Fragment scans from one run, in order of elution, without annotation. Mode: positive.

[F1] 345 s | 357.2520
{[90.9603,5] [110.9503,6] [114.8937,6] [157.8685,4] [188.9001,4] [237.8444,4] [253.0738,5] [261.2492,4] [262.8824,5] [264.9668,4] [268.9162,4] [271.1534,5] [282.9319,4] [285.8451,5] [288.9822,5] [293.0154,4] [298.8806,5] [300.1875,5] [311.8471,5] [323.2274,4] [323.9852,8] [327.1761,5] [328.1709,4] [332.3853,6] [351.0749,4] [354.0444,6] [355.0536,4] [357.2533,100]}

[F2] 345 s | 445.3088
{[130.1362,9] [132.9806,10] [137.0332,12] [161.1146,9] [165.0320,9] [194.8420,10] [204.9378,9] [222.9584,11] [223.0365,10] [223.9555,11] [245.0292,11] [254.1349,13] [281.8882,8] [288.9121,12] [304.8069,10] [320.8196,11] [362.9660,9] [373.1280,13] [377.2281,17] [383.0134,14] [391.9451,18] [401.0070,10] [401.1621,34] [420.1840,14] [420.9196,11] [423.6933,12] [442.1673,11] [445.3085,100]}

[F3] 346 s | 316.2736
{[88.0446,28] [106.0580,100] [106.1421,6] [122.9610,9] [138.9863,9] [145.0264,9] [147.0908,8] [168.8406,6] [169.0665,8] [180.0926,6] [184.9625,9] [187.0957,7] [188.8535,6] [199.9421,8] [225.0267,9] [225.0539,6] [226.0293,13] [239.9890,6] [242.9688,6] [255.2151,27] [256.2124,14] [257.0527,5] [269.0683,12] [279.1828,8] [280.9732,7] [282.9449,12] [311.0962,10] [316.2770,44]}

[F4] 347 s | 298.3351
{[83.0526,11] [97.0719,11] [117.8968,7] [119.0305,11] [129.0254,7] [169.1355,8] [169.9929,12] [171.8949,14] [184.1826,10] [186.2005,15] [194.1080,7] [194.8483,8] [196.8389,9] [207.0798,7] [229.1085,7] [232.9905,8] [241.1231,8] [241.9794,13] [250.8080,9] [257.2226,7] [270.9615,8] [273.9693,8] [278.9419,7] [279.2195,13] [281.0419,11] [282.2694,14] [286.8267,8] [298.3366,100]}

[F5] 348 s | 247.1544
{[82.0428,8] [84.9303,9] [100.9433,5] [107.0448,8] [124.0384,6] [124.0637,100] [125.0711,15] [130.8658,7] [130.9825,5] [171.8475,5] [178.9915,6] [184.9710,4] [187.0077,8] [194.9471,8] [203.1157,11] [206.1248,7] [208.9519,7] [212.1272,9] [226.9116,11] [230.0772,8] [232.8422,6] [237.9205,6] [238.0630,3] [242.9829,5]}

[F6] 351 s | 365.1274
{[82.9138,10] [90.9474,17] [99.9571,11] [145.0779,6] [184.9795,6] [190.8294,7] [204.8275,12] [208.0343,10] [231.8888,11] [238.9339,10] [249.9312,11] [258.9205,10] [273.8632,10] [288.9614,12] [294.8759,12] [305.0715,9] [327.1635,11] [328.1707,11] [329.9891,11] [330.8403,8] [331.1465,16] [333.9313,10] [336.8696,7] [343.1428,9] [351.1819,6] [359.8609,7] [363.1505,17] [365.1261,100]}

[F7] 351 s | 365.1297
{[90.9485,10] [123.0174,8] [129.9324,7] [136.8991,7] [168.8386,9] [180.0512,8] [183.9881,7] [187.0823,7] [211.0406,6] [238.8859,6] [263.9090,9] [273.1348,7] [305.1770,7] [307.0512,10] [308.8290,6] [310.1681,8] [322.3935,7] [323.1311,6] [326.1611,7] [331.0095,10] [338.0875,11] [338.9007,8] [347.1897,7] [350.0642,6] [360.2342,6] [363.1775,12] [363.2153,11] [365.1263,100]}

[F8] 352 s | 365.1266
{[127.0486,3] [134.8549,4] [153.0336,3] [158.9213,4] [179.9914,5] [219.0509,3] [223.8092,5] [232.8583,4] [237.0905,9] [266.8860,5] [266.9346,4] [277.9742,4] [280.8865,4] [281.9421,3] [282.8601,6] [302.9900,4] [304.9908,4] [305.9188,5] [306.8910,3] [321.9517,4] [327.1902,3] [336.8560,5] [339.0479,3] [343.1487,7] [345.0854,6] [361.2298,4] [363.1773,5] [365.1283,100]}

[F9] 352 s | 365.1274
{[80.9208,5] [85.0756,7] [90.9523,6] [123.0922,6] [132.9610,3] [158.9407,5] [195.0116,7] [206.8982,7] [210.8119,5] [220.8291,5] [226.9371,5] [240.1141,6] [262.9382,5] [279.9323,4] [281.9816,4] [286.9278,7] [296.9860,7] [300.9849,5] [307.1457,3] [320.1288,3] [320.8931,4] [322.0766,7] [327.1524,6] [337.0404,4] [341.2259,3] [345.1975,6] [359.2470,5] [365.1289,100]}

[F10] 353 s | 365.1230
{[93.0405,58] [123.0558,100] [193.9812,65] [196.9740,77] [206.8735,67] [218.1079,56] [225.9627,56] [226.9409,61] [239.0763,75] [253.8854,54] [259.0699,68] [264.0707,72] [267.7990,54] [282.0740,65] [283.7897,88] [286.9755,70] [303.1527,74] [311.0904,61] [319.1828,81] [320.9781,82] [326.6708,88] [330.2733,60] [339.9185,70] [343.1122,53] [343.1752,60] [363.2047,67] [363.2404,65] [363.3566,61]}

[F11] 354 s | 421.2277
{[101.9135,7] [132.9027,7] [146.9612,11] [152.8713,6] [199.0346,9] [203.0316,6] [221.0373,7] [222.9150,6] [245.1155,6] [249.0916,6] [255.0832,6] [257.8387,6] [263.9409,7] [306.8374,6] [308.1014,7] [337.1990,7] [341.3864,7] [341.8837,7] [349.9557,7] [352.8311,7] [359.9655,6] [368.9618,8] [371.8909,9] [379.8737,6] [381.0901,7] [389.1985,6] [403.1216,6] [421.2258,100]}

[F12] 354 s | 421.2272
{[80.9153,9] [117.0071,6] [177.9940,6] [180.9195,6] [211.9899,8] [217.0922,6] [220.9192,7] [221.0419,7] [235.1477,5] [236.8749,6] [237.7526,7] [258.9779,6] [261.3141,7] [283.1376,5] [287.0172,7] [300.9531,7] [318.8740,6] [321.1387,10] [343.1214,7] [345.8690,5] [356.0457,7] [373.3401,6] [377.2069,8] [378.9214,6] [384.9918,9] [419.2316,7] [419.2738,7] [421.2256,100]}

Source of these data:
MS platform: maXis
Study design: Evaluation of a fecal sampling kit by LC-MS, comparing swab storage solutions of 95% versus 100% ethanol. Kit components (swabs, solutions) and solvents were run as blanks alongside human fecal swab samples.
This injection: run type: blank
Title: 20200205 FecalKit LCMS Evaluation
Repository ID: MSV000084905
